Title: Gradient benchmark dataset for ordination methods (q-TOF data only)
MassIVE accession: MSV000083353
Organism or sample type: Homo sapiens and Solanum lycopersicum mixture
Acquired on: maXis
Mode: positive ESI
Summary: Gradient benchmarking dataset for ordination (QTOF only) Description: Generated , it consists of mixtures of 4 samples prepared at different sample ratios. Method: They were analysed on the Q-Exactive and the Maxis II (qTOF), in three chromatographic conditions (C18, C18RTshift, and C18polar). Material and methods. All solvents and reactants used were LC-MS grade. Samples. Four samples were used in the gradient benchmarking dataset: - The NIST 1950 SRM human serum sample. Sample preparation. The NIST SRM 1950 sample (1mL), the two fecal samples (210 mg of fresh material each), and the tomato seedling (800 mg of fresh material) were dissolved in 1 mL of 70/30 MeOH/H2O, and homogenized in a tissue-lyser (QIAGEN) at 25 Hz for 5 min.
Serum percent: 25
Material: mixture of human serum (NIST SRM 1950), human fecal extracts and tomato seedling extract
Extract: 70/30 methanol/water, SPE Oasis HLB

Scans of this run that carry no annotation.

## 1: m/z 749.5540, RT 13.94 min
79.052   10, 183.059   8, 203.049   11, 239.239   8, 249.189   10, 277.185   12, 295.186   8, 310.247   10, 313.273   11, 493.223   13, 493.279   100, 494.277   24, 497.312   56, 498.298   12, 617.466   14, 625.444   15, 709.385   14

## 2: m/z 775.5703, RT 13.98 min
237.219   7, 241.068   8, 311.255   8, 312.254   7, 337.289   7, 338.275   9, 388.434   8, 473.309   6, 493.276   9, 495.226   14, 495.290   100, 496.251   10, 496.294   24, 519.309   7, 521.311   41, 522.315   24, 523.326   10

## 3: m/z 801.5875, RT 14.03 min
117.089   10, 185.037   7, 233.173   12, 255.120   6, 428.277   6, 519.297   10, 520.290   10, 521.307   100, 522.298   13, 632.497   7, 798.525   8

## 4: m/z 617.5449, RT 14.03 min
111.082   14, 161.131   14, 175.143   13, 261.227   16, 317.249   13, 331.958   13, 335.259   19, 337.273   31, 338.283   15, 339.289   15, 351.964   19, 373.965   13, 393.967   20, 413.980   15, 415.975   30, 455.997   14, 475.997   32, 477.992   31, 540.006   100, 558.014   40, 599.502   21, 600.509   17

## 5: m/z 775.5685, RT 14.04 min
185.041   7, 203.052   5, 239.235   10, 240.238   4, 243.083   5, 261.222   4, 313.275   11, 335.260   5, 475.329   8, 497.309   100, 498.314   26, 519.293   90, 520.299   30, 521.294   5

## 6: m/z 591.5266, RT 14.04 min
95.083   10, 107.086   11, 109.099   10, 121.101   14, 123.116   8, 133.100   9, 135.115   12, 145.102   8, 149.132   12, 159.120   7, 173.132   10, 187.147   10, 239.234   7, 243.211   18, 261.222   65, 262.226   11, 313.275   100, 314.278   26, 317.248   6, 335.259   78, 336.263   20, 573.487   7

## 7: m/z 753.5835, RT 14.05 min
95.086   5, 123.117   5, 135.117   9, 147.115   4, 149.128   7, 163.146   9, 173.136   5, 187.147   5, 239.234   7, 243.211   10, 257.246   9, 261.221   35, 262.227   5, 313.273   100, 314.277   17, 335.258   56, 336.260   9, 461.291   5, 573.487   14, 574.492   7, 629.477   4, 644.460   4

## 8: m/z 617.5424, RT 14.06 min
107.084   18, 109.103   22, 135.116   19, 147.116   16, 151.149   21, 261.222   19, 263.237   18, 331.954   26, 335.260   23, 337.274   53, 339.289   26, 393.972   29, 413.978   21, 415.971   16, 455.989   29, 475.997   45, 477.994   47, 540.007   100, 543.472   27, 558.016   47, 599.499   51, 600.506   30

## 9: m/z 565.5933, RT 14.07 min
281.295   16, 282.279   100, 283.283   22, 299.306   18, 300.310   4, 309.323   9, 310.310   85, 311.315   25, 327.337   12, 328.340   5

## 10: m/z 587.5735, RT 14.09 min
95.082   20, 121.100   17, 131.084   24, 133.100   16, 149.135   25, 150.123   13, 163.150   13, 187.152   14, 243.215   20, 261.221   69, 267.155   14, 313.273   78, 335.272   24, 455.984   22, 476.003   17, 558.013   100, 558.983   18, 559.023   30, 573.491   22, 586.050   28

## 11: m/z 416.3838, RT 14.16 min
119.084   22, 123.078   11, 135.079   5, 150.045   8, 150.066   25, 151.075   100, 152.081   13, 163.075   6, 163.114   5, 164.081   4, 165.092   5, 177.093   5, 191.109   32

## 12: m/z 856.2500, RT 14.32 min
167.054   25, 223.064   31, 224.064   18, 225.064   30, 285.008   21, 287.002   17, 299.065   50, 300.061   28, 301.060   42, 355.070   87, 356.072   65, 357.070   100, 358.069   62, 359.034   39, 359.065   27, 360.030   49, 361.027   33, 362.023   18, 373.095   21, 374.096   23, 431.090   17, 432.082   18

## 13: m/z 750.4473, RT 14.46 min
134.982   5, 597.487   5, 619.488   10, 620.483   6, 637.482   5, 638.492   6, 709.380   100, 710.379   64, 711.309   7, 711.380   49, 712.388   11, 731.477   5, 732.454   4

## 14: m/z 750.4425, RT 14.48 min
619.466   11, 709.377   100, 710.383   49, 711.375   49, 712.378   15

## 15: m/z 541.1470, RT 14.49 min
167.060   48, 168.056   32, 189.001   30, 223.061   21, 228.032   21, 256.269   100, 257.257   32, 282.273   23, 283.265   93, 284.272   29, 284.295   42, 285.290   32, 299.066   32, 300.064   30, 301.061   29, 309.128   21, 311.300   57, 313.299   21

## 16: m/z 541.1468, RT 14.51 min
106.091   18, 137.097   18, 168.064   12, 197.069   16, 253.142   12, 256.264   100, 267.203   13, 282.277   22, 283.264   29, 284.294   52, 301.060   34, 302.303   14, 311.296   64

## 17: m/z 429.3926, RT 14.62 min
121.099   5, 137.095   7, 149.095   25, 151.071   5, 163.110   22, 164.081   17, 165.089   100, 166.091   17, 175.115   10, 176.082   6, 177.091   32, 177.130   5, 179.107   7, 187.116   5, 191.106   24, 201.128   7, 205.120   17, 215.187   5, 219.135   13, 220.143   4, 247.168   4, 413.382   4

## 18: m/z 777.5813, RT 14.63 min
233.174   39, 497.303   78, 498.306   72, 521.303   100, 522.310   51, 523.299   50

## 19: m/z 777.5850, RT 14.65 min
99.039   4, 145.048   7, 201.078   5, 239.235   5, 243.079   9, 313.272   19, 337.271   7, 475.318   5, 497.306   100, 498.315   35, 499.322   13, 521.229   4, 521.308   79, 522.315   29, 523.323   6, 677.947   4

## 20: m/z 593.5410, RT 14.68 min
95.089   9, 109.101   26, 119.084   8, 123.115   8, 134.106   7, 135.115   7, 161.134   8, 165.129   8, 177.167   7, 245.224   12, 257.242   17, 263.236   25, 264.245   11, 311.263   10, 313.274   100, 314.280   18, 337.272   84, 338.276   19, 339.280   8, 575.451   7, 575.503   19, 576.510   17

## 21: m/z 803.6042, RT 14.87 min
175.137   22, 335.253   20, 519.297   100, 520.319   27, 525.343   86

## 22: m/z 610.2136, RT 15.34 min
149.045   12, 167.054   17, 221.080   10, 239.094   51, 240.100   13, 241.095   7, 281.052   14, 285.010   35, 286.011   11, 286.979   6, 299.060   47, 300.062   11, 303.023   10, 345.979   6, 355.069   100, 356.073   27, 357.067   15, 373.074   8, 400.984   6, 415.036   9, 418.996   15, 419.991   10

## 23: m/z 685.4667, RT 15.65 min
514.978   100

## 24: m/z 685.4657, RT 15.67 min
685.327   2, 685.436   100

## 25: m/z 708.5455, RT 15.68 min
439.205   26, 495.187   5, 495.265   98, 496.272   22, 497.273   4, 551.327   100, 552.331   41, 553.335   9, 607.388   77, 608.394   40, 609.398   5, 663.451   55, 664.453   28, 665.462   5

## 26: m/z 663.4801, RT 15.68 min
383.137   12, 439.204   42, 440.218   9, 495.269   100, 496.271   18, 497.275   5, 551.244   5, 551.326   74, 552.330   35, 607.403   18, 608.393   12, 661.530   5

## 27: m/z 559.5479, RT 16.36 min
359.172   100, 501.357   98

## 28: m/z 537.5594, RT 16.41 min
256.269   14, 281.295   7, 282.247   9, 282.280   100, 283.278   23, 284.296   8, 299.300   16, 311.292   11
